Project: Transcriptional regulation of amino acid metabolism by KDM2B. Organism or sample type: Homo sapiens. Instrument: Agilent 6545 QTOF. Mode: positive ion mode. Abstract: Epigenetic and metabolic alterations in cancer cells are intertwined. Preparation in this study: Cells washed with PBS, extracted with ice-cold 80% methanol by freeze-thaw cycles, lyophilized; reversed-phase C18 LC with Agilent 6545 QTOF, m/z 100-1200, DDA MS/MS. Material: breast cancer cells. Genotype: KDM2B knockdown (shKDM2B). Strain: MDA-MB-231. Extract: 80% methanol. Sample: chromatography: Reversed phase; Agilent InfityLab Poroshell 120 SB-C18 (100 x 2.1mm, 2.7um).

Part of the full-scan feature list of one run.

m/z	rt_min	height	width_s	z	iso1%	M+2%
304.247	18.63	2.1e5	27	-	-	-
94.065	18.65	4.3e5	14	-	-	-
294.941	18.66	1.3e6	39	-	-	-
186.981	18.66	5.9e5	44	-	-	-
236.073	18.66	5.2e5	19	1	16	-
108.081	18.66	2.8e5	21	-	-	-
141.091	18.67	2.4e5	8	-	-	-
169.085	18.67	2.3e5	16	-	-	-
284.913	18.67	1.9e5	29	-	-	-
155.106	18.68	1.8e5	27	-	-	-
174.127	18.69	6.3e5	51	-	-	-
91.056	18.69	4.6e5	53	-	-	-
200.945	18.69	2.8e5	27	-	-	-
188.978	18.69	2.3e5	40	-	-	-
112.112	18.69	1.7e5	74	-	-	-
84.960	18.70	6.1e5	44	-	-	-
201.979	18.70	1.9e5	33	-	-	-
249.195	18.71	2.4e5	24	-	-	-
174.975	18.73	5.9e5	14	-	-	-
208.011	18.73	3.5e5	43	-	-	-
163.133	18.73	2.3e5	21	-	-	-
338.907	18.73	2.3e5	25	-	-	-
163.987	18.74	1.5e6	37	-	-	-
117.102	18.76	3.0e5	14	-	-	-
408.845	18.76	2.3e5	24	-	-	-
146.974	18.78	4.2e5	35	-	-	-
141.050	18.78	3.1e5	27	-	-	-
113.000	18.78	1.7e5	25	-	-	-
171.989	18.81	9.8e5	49	-	-	-
152.008	18.82	7.1e5	46	-	-	-
126.981	18.86	5.2e5	31	-	-	-
364.832	18.86	3.6e5	28	-	-	-
182.985	18.87	1.0e6	57	1	6	-
160.953	18.88	4.2e5	24	-	-	-
128.980	18.88	3.3e5	24	-	-	-
195.015	18.88	2.4e5	38	-	-	-
192.008	18.90	8.6e5	44	-	-	-
296.898	18.90	4.1e5	40	-	-	-
287.888	18.90	4.0e5	38	-	-	-
88.969	18.90	3.6e5	50	-	-	-
